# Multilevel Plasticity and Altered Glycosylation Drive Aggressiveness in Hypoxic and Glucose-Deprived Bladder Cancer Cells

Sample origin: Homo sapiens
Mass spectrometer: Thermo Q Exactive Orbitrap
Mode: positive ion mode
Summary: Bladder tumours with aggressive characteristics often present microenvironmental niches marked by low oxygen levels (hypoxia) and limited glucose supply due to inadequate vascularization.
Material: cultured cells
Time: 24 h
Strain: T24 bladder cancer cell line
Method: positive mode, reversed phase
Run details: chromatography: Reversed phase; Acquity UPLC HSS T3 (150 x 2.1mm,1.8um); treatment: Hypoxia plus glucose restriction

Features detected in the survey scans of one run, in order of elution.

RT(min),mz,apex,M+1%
1.19,149.013,4.2e4,-
1.21,126.956,3.3e5,-
1.21,133.927,3.2e5,-
1.21,210.933,2.2e5,-
1.21,129.951,1.3e5,-
1.21,136.931,8.7e4,-
1.21,179.981,8.7e4,-
1.21,154.932,8.4e4,-
1.21,141.949,6.9e4,-
1.21,340.881,6.8e4,-
1.21,148.933,6.1e4,-
1.21,87.081,4.8e4,-
1.21,245.211,4.6e4,-
1.23,149.961,1.3e5,-
1.23,145.966,1.1e5,-
1.23,105.935,1.1e5,-
1.23,271.263,1.0e5,-
1.23,117.091,7.9e4,-
1.23,117.935,7.4e4,-
1.23,327.851,5.1e4,-
1.26,158.972,3.4e5,-
1.26,125.961,3.1e5,-
1.26,233.011,2.0e5,-
1.26,89.940,1.8e5,-
1.26,135.945,1.7e5,-
1.26,118.943,1.5e5,-
1.26,97.008,1.5e5,-
1.26,297.082,1.4e5,-
1.26,223.064,1.1e5,-
1.26,328.858,1.1e5,-
1.26,157.974,1.0e5,-
1.26,117.946,1.0e5,-
1.26,110.105,9.8e4,-
1.26,143.143,8.2e4,-
1.26,106.943,8.2e4,-
1.26,78.998,8.2e4,-
1.26,174.985,8.0e4,-
1.26,116.986,7.9e4,-
1.26,129.053,7.7e4,-
1.26,219.031,5.9e4,-
1.26,250.013,5.6e4,-
1.26,108.914,5.3e4,-
1.28,107.050,2.3e5,-
1.28,90.948,1.9e5,-
1.28,115.112,1.1e5,-
1.28,146.997,9.1e4,-
1.28,164.079,5.6e4,-
1.30,185.985,2.8e5,-
1.30,322.077,2.6e5,-
1.30,119.050,1.8e5,-
1.30,202.987,1.2e5,-
1.30,108.045,1.1e5,-
1.30,226.954,7.5e4,-
1.30,141.914,7.4e4,-
1.32,149.030,4.4e4,-
1.34,90.009,9.1e4,-
1.37,222.018,1.0e5,-
1.37,108.959,8.1e4,-
1.37,88.024,7.9e4,-
1.39,111.117,2.1e5,-
1.39,208.944,1.7e5,-
1.39,156.966,1.0e5,-
1.39,215.164,8.4e4,-
1.39,149.953,7.3e4,-
1.39,209.154,5.1e4,-
1.41,99.014,2.6e5,-
1.41,129.055,7.5e4,-
1.41,121.966,5.5e4,-
1.41,200.972,5.2e4,-
1.41,214.090,4.9e4,-
1.43,90.009,1.2e5,-
1.43,113.959,1.0e5,-
1.43,111.010,9.3e4,-
1.43,142.966,5.0e4,-
1.45,112.956,2.4e5,-
1.45,100.025,2.0e5,-
1.45,223.919,7.1e4,-
1.45,232.027,7.0e4,-
1.48,268.104,2.3e5,-
1.48,284.099,2.1e5,-
1.48,213.979,1.4e5,-
1.48,219.898,8.5e4,-
1.48,136.038,7.4e4,-
1.50,122.020,2.2e5,-
1.50,141.965,1.0e5,-
1.50,141.968,5.4e4,-
1.50,149.980,5.3e4,-
1.52,155.974,3.2e5,-
1.52,179.118,1.6e5,-
1.52,275.889,9.8e4,-
1.52,98.976,8.8e4,-
1.52,294.863,7.6e4,-
1.52,138.091,6.3e4,-
1.52,143.963,5.0e4,-
1.54,102.971,3.2e5,-
1.54,136.029,1.1e5,-
1.54,176.972,1.1e5,-
1.54,141.953,6.9e4,-
1.54,195.925,5.1e4,-
1.54,222.961,4.6e4,-
1.54,224.927,4.5e4,-
1.56,136.016,1.9e5,-
1.56,148.018,1.7e5,-
1.56,90.009,1.4e5,-
1.56,186.993,1.4e5,-
1.56,87.005,1.2e5,-
1.56,177.102,1.1e5,-
1.56,334.871,9.8e4,-
1.56,98.516,6.9e4,-
1.56,156.138,5.7e4,-
1.56,154.978,5.7e4,-
1.59,276.897,3.3e5,-
1.59,322.106,2.7e5,-
1.59,164.107,9.6e4,-
1.59,124.076,5.6e4,-
1.61,120.981,6.5e4,-
1.61,136.005,6.2e4,-
1.61,107.071,6.1e4,-
1.61,109.085,5.0e4,-
1.63,173.078,1.3e5,-
1.63,237.908,6.7e4,-
1.63,235.205,5.7e4,-
1.63,537.166,5.3e4,-
1.63,190.159,5.0e4,-
1.65,189.962,2.0e5,-
1.65,113.996,1.7e5,-
1.65,169.998,1.3e5,-
1.65,135.981,1.0e5,-
1.65,151.097,1.0e5,-
1.67,113.933,8.4e4,-
1.67,90.092,6.7e4,-
1.69,318.899,9.0e4,-
1.69,172.997,8.8e4,-
1.69,149.017,4.7e4,-
1.69,130.043,4.5e4,-
1.72,193.065,2.0e5,-
1.72,90.009,1.9e5,-
1.72,109.023,1.3e5,-
1.72,171.102,7.1e4,-
1.72,261.887,4.9e4,-
1.74,149.060,1.7e5,-
1.74,462.146,8.2e4,-
1.74,138.091,5.7e4,-
1.74,183.174,5.7e4,-
1.76,336.092,1.8e5,-
1.76,113.970,1.6e5,-
1.76,158.949,1.2e5,-
1.76,168.124,5.9e4,-
1.76,223.919,5.7e4,-
1.76,123.092,5.1e4,-
1.78,195.123,3.2e5,-
1.78,136.030,1.7e5,-
1.78,199.988,1.4e5,-
1.78,207.985,6.4e4,-
1.78,168.025,6.1e4,-
1.78,141.953,5.8e4,-
1.78,212.000,5.7e4,-
1.80,88.113,8.1e4,-
1.80,98.516,7.7e4,-
1.80,134.097,6.7e4,-
1.80,172.018,6.5e4,-
1.80,195.925,5.6e4,-
1.80,222.961,5.5e4,-
1.80,204.045,5.3e4,-
1.80,318.887,5.2e4,-
1.84,128.144,1.7e5,-
1.84,98.539,5.6e4,-
1.87,110.522,2.9e5,-
1.87,136.112,2.0e5,-
1.87,162.974,6.9e4,-
1.87,109.076,6.3e4,-
1.87,198.978,5.4e4,-
1.89,136.032,1.6e5,-
1.89,247.129,1.4e5,-
1.89,178.946,6.9e4,-
1.89,244.947,6.1e4,-
1.89,115.968,5.3e4,-
1.91,239.149,2.4e5,-
1.91,246.936,8.5e4,-
1.91,347.817,6.0e4,-
1.91,150.951,5.8e4,-
1.93,621.444,2.1e5,-
1.93,621.318,2.1e5,-
1.93,113.957,1.7e5,-
1.93,621.568,1.2e5,-
1.93,275.900,9.9e4,-
1.95,709.933,2.6e5,-
1.95,113.960,1.5e5,-
1.95,709.791,1.5e5,-
1.95,621.193,1.1e5,-
1.95,136.005,9.7e4,-
1.95,113.951,9.0e4,-
1.95,131.086,8.1e4,-
1.95,258.886,7.5e4,-
1.95,99.513,7.1e4,-
1.97,110.522,3.0e5,-
1.97,260.924,1.8e5,-
1.97,214.040,1.2e5,-
1.97,710.219,8.7e4,-
1.97,115.112,6.2e4,-
1.99,260.026,3.2e5,-
1.99,117.058,2.9e5,-
1.99,294.993,2.6e5,-
1.99,185.118,9.7e4,-
1.99,155.003,9.2e4,-
1.99,224.076,6.4e4,-
2.02,109.023,2.4e5,-
2.02,283.175,1.4e5,-
2.02,300.201,1.3e5,-
2.02,206.117,9.8e4,-
2.02,191.024,7.9e4,-
2.04,113.960,1.5e5,-
2.04,176.959,7.9e4,-
2.04,80.025,6.6e4,-
2.04,120.059,5.7e4,-
2.04,126.024,5.5e4,-
2.06,225.110,2.8e5,-
2.08,222.019,8.0e4,-
2.10,148.112,1.3e5,-
2.10,130.123,1.1e5,-
2.10,171.102,7.5e4,-
2.10,107.073,7.4e4,-
2.10,107.050,5.8e4,-
2.12,344.228,2.9e5,-
2.12,180.102,1.1e5,-
2.12,149.060,6.0e4,-
2.12,119.989,5.8e4,-
2.12,241.084,4.9e4,-
2.14,150.128,2.1e5,-
2.14,246.170,9.7e4,-
2.14,140.115,6.8e4,-
2.16,123.081,3.0e5,-
2.16,135.980,1.9e5,-
2.16,218.984,8.3e4,-
2.16,258.886,7.1e4,-
2.16,203.059,6.6e4,-
2.16,232.928,6.5e4,-
2.19,90.009,2.3e5,-
2.19,98.516,1.0e5,-
2.19,101.097,5.2e4,-
2.21,388.254,2.8e5,-
2.21,223.154,8.6e4,-
2.21,244.947,6.6e4,-
2.21,156.102,6.3e4,-
2.21,143.045,5.9e4,-
2.23,137.096,1.7e5,-
2.23,223.094,1.6e5,-
2.23,138.091,9.5e4,-
2.23,144.175,9.1e4,-
2.25,164.115,6.7e4,-
2.25,129.020,5.9e4,-
2.27,218.139,1.9e5,-
2.27,130.977,1.5e5,-
2.27,299.913,1.1e5,-
2.27,239.068,8.7e4,-
2.27,156.138,7.6e4,-
2.29,139.075,1.2e5,-
2.29,117.960,8.0e4,-
2.29,318.899,5.8e4,-
2.31,105.070,1.6e5,-
2.31,77.999,1.2e5,-
2.31,107.073,1.1e5,-
2.31,103.017,9.4e4,-
2.31,74.531,6.1e4,-
2.33,162.128,7.5e4,-
2.33,201.112,7.4e4,-
2.33,180.960,5.3e4,-
2.35,172.112,2.9e5,-
2.35,109.065,1.9e5,-
2.35,193.144,1.6e5,-
2.35,219.113,1.3e5,-
2.35,99.513,9.9e4,-
2.35,162.100,6.0e4,-
2.38,90.009,3.1e5,-
2.38,72.938,2.5e5,-
2.38,248.901,1.9e5,-
2.38,154.985,6.5e4,-
2.38,149.953,6.0e4,-
2.38,183.051,5.9e4,-
2.40,211.133,3.2e5,-
2.40,113.932,1.7e5,-
2.40,229.143,1.0e5,-
2.42,139.123,2.1e5,-
2.42,112.007,1.0e5,-
2.42,117.091,8.0e4,-
2.42,143.045,6.7e4,-
2.42,113.108,5.8e4,-
2.42,176.959,5.4e4,-
2.44,251.125,1.9e5,-
2.44,176.032,7.7e4,-
2.44,127.047,7.6e4,-
2.48,136.064,2.4e5,-
2.48,169.086,1.7e5,-
2.48,180.027,7.4e4,-
2.48,178.946,7.1e4,-
2.48,188.143,7.1e4,-
2.48,134.060,6.8e4,-
2.48,209.154,5.9e4,-
2.48,159.117,5.5e4,-
2.48,216.175,5.3e4,-
2.50,113.997,1.7e5,-
2.50,110.051,5.7e4,-
2.52,223.154,1.7e5,-
2.52,173.079,6.4e4,-
2.52,164.126,5.5e4,-
2.52,109.085,5.5e4,-
2.52,371.101,5.1e4,-
2.54,237.170,9.3e4,-
2.54,143.045,8.8e4,-
2.54,249.185,7.4e4,-
2.57,200.083,8.6e4,-
2.57,152.071,6.6e4,-
2.57,258.065,5.7e4,-
2.59,190.123,6.8e4,-
2.59,215.164,5.4e4,-
2.61,347.032,1.3e5,-
2.61,208.955,9.2e4,-
2.61,143.035,7.6e4,-
2.61,102.533,5.8e4,-
2.61,141.953,5.7e4,-
2.63,325.222,3.1e5,-
2.63,347.204,1.3e5,-
2.63,245.948,9.6e4,-
2.63,177.977,5.3e4,-
2.65,135.979,2.3e5,-
2.65,180.138,2.1e5,-
2.65,113.932,1.9e5,-
2.65,126.091,1.1e5,-
2.65,109.990,7.7e4,-
2.65,98.486,6.9e4,-
2.65,125.949,6.5e4,-
2.65,182.919,5.8e4,-
2.67,153.091,3.3e5,-
2.67,83.038,1.7e5,-
2.67,98.515,8.2e4,-
2.67,246.170,7.3e4,-
2.67,164.115,4.8e4,-
2.69,182.190,2.0e5,-
2.69,199.097,1.1e5,-
2.69,193.122,1.1e5,-
2.69,216.123,9.9e4,-
2.69,186.128,7.0e4,-
2.69,151.097,5.7e4,-
2.71,136.063,2.1e5,-
2.71,113.996,1.8e5,-
2.71,162.071,1.7e5,-
2.71,251.125,1.4e5,-
2.71,136.005,1.3e5,-
2.71,145.044,5.7e4,-
2.73,102.536,3.2e5,-
2.73,181.086,1.3e5,-
2.73,113.951,1.2e5,-
2.73,194.115,1.2e5,-
2.73,154.940,8.6e4,-
2.73,143.045,8.3e4,-
2.73,166.991,7.6e4,-
2.73,115.968,7.4e4,-
2.73,98.539,7.3e4,-
2.73,143.022,5.8e4,-
2.73,125.991,5.5e4,-
2.76,256.063,1.8e5,-
2.76,154.967,1.4e5,-
2.76,136.040,1.1e5,-
2.76,113.978,9.2e4,-
2.76,167.982,8.0e4,-
2.76,109.011,7.6e4,-
2.76,175.112,6.6e4,-
2.76,379.084,6.2e4,-
2.78,172.133,1.7e5,-
2.78,136.006,1.3e5,-
2.78,156.991,9.8e4,-
2.78,129.127,8.3e4,-
2.78,181.159,6.8e4,-
2.78,154.970,6.5e4,-
2.78,105.034,6.3e4,-
2.78,87.005,5.4e4,-
2.80,153.139,2.3e5,-
2.80,217.047,7.7e4,-
2.82,189.110,1.2e5,-
2.84,90.009,2.8e5,-
2.84,113.960,1.7e5,-
2.84,125.964,1.6e5,-
2.84,265.016,1.5e5,-
2.84,283.026,1.1e5,-
2.84,152.054,9.1e4,-
2.84,209.154,7.6e4,-
2.84,166.086,6.3e4,-
2.84,166.022,5.9e4,-
2.86,122.536,3.2e5,-
2.86,308.080,3.2e5,-
2.86,147.080,3.1e5,-
2.86,143.551,1.8e5,-
2.86,135.061,1.7e5,-
2.86,135.981,1.7e5,-
2.86,113.933,1.5e5,-
2.86,133.065,1.3e5,-
2.86,423.977,1.0e5,-
2.86,237.021,1.0e5,-
2.86,412.984,8.9e4,-
2.86,149.060,7.0e4,-
